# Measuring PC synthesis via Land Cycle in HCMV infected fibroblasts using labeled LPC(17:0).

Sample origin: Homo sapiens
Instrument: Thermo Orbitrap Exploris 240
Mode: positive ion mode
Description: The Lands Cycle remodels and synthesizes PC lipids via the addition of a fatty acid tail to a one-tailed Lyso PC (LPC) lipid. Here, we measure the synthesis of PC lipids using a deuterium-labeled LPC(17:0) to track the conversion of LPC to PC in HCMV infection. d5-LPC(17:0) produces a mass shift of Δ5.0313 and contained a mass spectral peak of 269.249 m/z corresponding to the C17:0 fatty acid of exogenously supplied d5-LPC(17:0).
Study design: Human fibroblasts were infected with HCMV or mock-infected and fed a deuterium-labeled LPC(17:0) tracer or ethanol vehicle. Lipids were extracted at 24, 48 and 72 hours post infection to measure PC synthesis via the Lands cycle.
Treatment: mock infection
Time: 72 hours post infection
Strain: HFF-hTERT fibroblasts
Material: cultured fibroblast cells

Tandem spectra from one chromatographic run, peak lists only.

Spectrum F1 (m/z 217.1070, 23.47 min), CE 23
  Ion m/z abundance
===================
  57.9559        27
  66.8874        26
 116.9093        26
 155.0701        27
 217.1069       100

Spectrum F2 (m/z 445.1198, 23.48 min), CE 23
  Ion m/z abundance
===================
  65.0002        44
 111.0469        51
 111.9666        50
 113.1154        44
 113.9768        51
 266.7068        48
 352.7331        46
 359.0260       100
 365.1559        44
 395.3912        48
 413.1523        49
 440.3726        42

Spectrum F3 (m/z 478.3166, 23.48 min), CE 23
  Ion m/z abundance
===================
  53.9293        79
 313.1714        79
 413.0424        86
 425.3252       100
 445.8594        82

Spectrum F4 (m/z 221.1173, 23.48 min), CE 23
  Ion m/z abundance
===================
  52.7756         7
  56.2211         6
  64.4608         6
  73.6770         7
  81.3310         8
  90.9766        38
 115.1350         8
 193.6041         7
 216.7284         7
 221.1173       100

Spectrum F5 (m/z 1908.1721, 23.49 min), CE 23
  Ion m/z abundance
===================
 154.7954        80
 155.4822        66
 185.0582        70
 215.8384        72
 216.9352        71
 297.9174        76
 375.3696        74
 525.1121        72
 906.5710        74
 935.6589       100
1724.3755        84

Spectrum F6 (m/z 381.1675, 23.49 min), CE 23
  Ion m/z abundance
===================
  79.9672         7
  88.9777         8
 159.8666         7
 175.8664         7
 185.0800         8
 289.2888         8
 343.1053         8
 381.1675       100

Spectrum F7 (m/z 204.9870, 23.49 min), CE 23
  Ion m/z abundance
===================
  73.0298        13
  76.9360        11
 111.1413        12
 112.0580        13
 192.9010        11
 204.9868       100

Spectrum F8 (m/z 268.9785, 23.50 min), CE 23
  Ion m/z abundance
===================
  52.9077        85
  54.1761        86
  55.6784        80
  67.3881        87
  68.1970        78
  71.0252        83
  92.5063       100
 120.6141        88
 125.8034        81
 184.4727        95
 186.5311        83
 194.2168        82

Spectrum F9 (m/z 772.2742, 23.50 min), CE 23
  Ion m/z abundance
===================
 154.8572        95
 239.0945        95
 345.7918       100
 548.1730        97
 548.2290        85

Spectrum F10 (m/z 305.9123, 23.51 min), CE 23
  Ion m/z abundance
===================
  51.7398        68
  61.3376        68
  81.1532        79
  82.2955        94
  83.4487       100
  94.5818        82
 102.2788        72
 207.5819        77
 210.7176        73
 223.4433        78
 254.9894        74
 261.1236        74
 271.7339        72

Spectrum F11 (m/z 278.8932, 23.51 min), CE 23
  Ion m/z abundance
===================
  61.0673        84
  77.0118        94
 100.9086       100
 180.1002        97
 262.2675        90

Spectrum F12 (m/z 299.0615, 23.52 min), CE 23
  Ion m/z abundance
===================
  91.0708        65
 182.0677        56
 299.0626       100
